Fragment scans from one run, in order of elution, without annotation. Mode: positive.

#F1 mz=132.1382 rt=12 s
mzs = [86.094, 115.082, 58.066, 73.039, 114.124, 90.090, 100.109, 115.132, 72.080, 55.030, 74.059, 114.099, 97.074];
intensities = [100, 29, 14, 8, 6, 5, 5, 4, 4, 3, 3, 2, 2];

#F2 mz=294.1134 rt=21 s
mzs = [276.091, 103.051, 234.083, 114.060, 206.092, 161.086, 117.067, 115.047, 176.056, 258.103, 77.036, 161.056, 132.886];
intensities = [100, 36, 29, 12, 11, 7, 4, 4, 4, 3, 3, 2, 2];

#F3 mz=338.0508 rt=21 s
mzs = [179.039, 177.042, 280.095, 338.053, 293.091, 285.037, 71.040, 230.049, 88.070, 280.081, 105.088, 141.065, 265.102, 232.059];
intensities = [100, 96, 30, 24, 18, 17, 17, 16, 12, 9, 8, 6, 4, 4];

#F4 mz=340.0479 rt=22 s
mzs = [179.043, 323.099, 181.035, 270.946, 73.039, 176.065, 176.038, 88.067, 287.044, 224.032, 221.014, 286.982, 196.865, 177.054];
intensities = [100, 97, 46, 44, 31, 28, 25, 22, 21, 19, 19, 16, 13, 12];

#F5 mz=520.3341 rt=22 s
mzs = [520.334, 503.307, 133.087, 438.156, 356.047, 177.109, 89.061, 192.039, 438.220, 460.221, 284.977, 502.193, 177.121, 340.015];
intensities = [100, 58, 10, 5, 5, 5, 5, 4, 4, 4, 3, 2, 2, 1];

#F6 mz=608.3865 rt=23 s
mzs = [608.378, 510.261, 526.240, 591.347, 510.191, 136.940, 202.972, 166.951, 316.922, 300.948, 292.873, 112.894, 443.922, 346.927];
intensities = [100, 51, 43, 20, 16, 11, 10, 10, 10, 10, 9, 8, 8, 6];

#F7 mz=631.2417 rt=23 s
mzs = [631.235, 466.949, 513.218, 302.943, 450.806, 300.941, 532.973, 284.971, 136.944, 315.096, 299.134, 292.878, 299.146, 532.824];
intensities = [100, 49, 34, 31, 28, 25, 25, 25, 25, 24, 23, 22, 21, 21];

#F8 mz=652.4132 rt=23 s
mzs = [292.874, 554.860, 472.855, 456.876, 316.919, 570.834, 234.915, 112.894, 300.946, 276.905, 480.938, 136.939, 218.945, 332.891];
intensities = [100, 79, 52, 45, 43, 27, 22, 22, 18, 17, 16, 15, 14, 13];

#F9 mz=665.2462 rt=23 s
mzs = [318.921, 566.923, 567.208, 308.844, 292.874, 316.924, 647.222, 136.938, 564.913, 398.929, 529.208, 469.185, 605.205, 300.945];
intensities = [100, 97, 90, 80, 72, 72, 72, 71, 67, 63, 61, 61, 58, 57];

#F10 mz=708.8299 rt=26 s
mzs = [610.850, 512.874, 708.832, 332.894, 316.919, 234.917, 414.898, 136.940, 218.942, 528.848, 430.873, 528.880];
intensities = [100, 82, 74, 64, 56, 54, 45, 23, 20, 13, 12, 3];

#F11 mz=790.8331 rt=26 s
mzs = [790.828, 316.921, 594.875, 610.851, 496.897, 512.869, 332.893, 414.895, 234.918, 692.851, 218.944, 136.940, 398.923, 300.943];
intensities = [100, 80, 75, 61, 56, 48, 47, 42, 37, 36, 25, 18, 13, 9];

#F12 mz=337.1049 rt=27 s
mzs = [337.108, 236.917, 238.910, 138.938, 136.940, 292.886, 176.873, 178.872, 140.933, 194.902, 94.932, 172.906, 96.927, 274.848];
intensities = [100, 31, 24, 24, 13, 11, 11, 9, 8, 5, 5, 4, 4, 3];

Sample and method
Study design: Mice fed a 5% ethanol diet for 10 days were injected with adenovirus expressing shRNA against Bmal1 or a control shRNA (Lacz) to test how Bmal1 knockdown affects liver metabolism. Liver tissue from each group was pooled. Pooled plasma, lipid standards and pooled experiment samples served as QC and standards.
Sample: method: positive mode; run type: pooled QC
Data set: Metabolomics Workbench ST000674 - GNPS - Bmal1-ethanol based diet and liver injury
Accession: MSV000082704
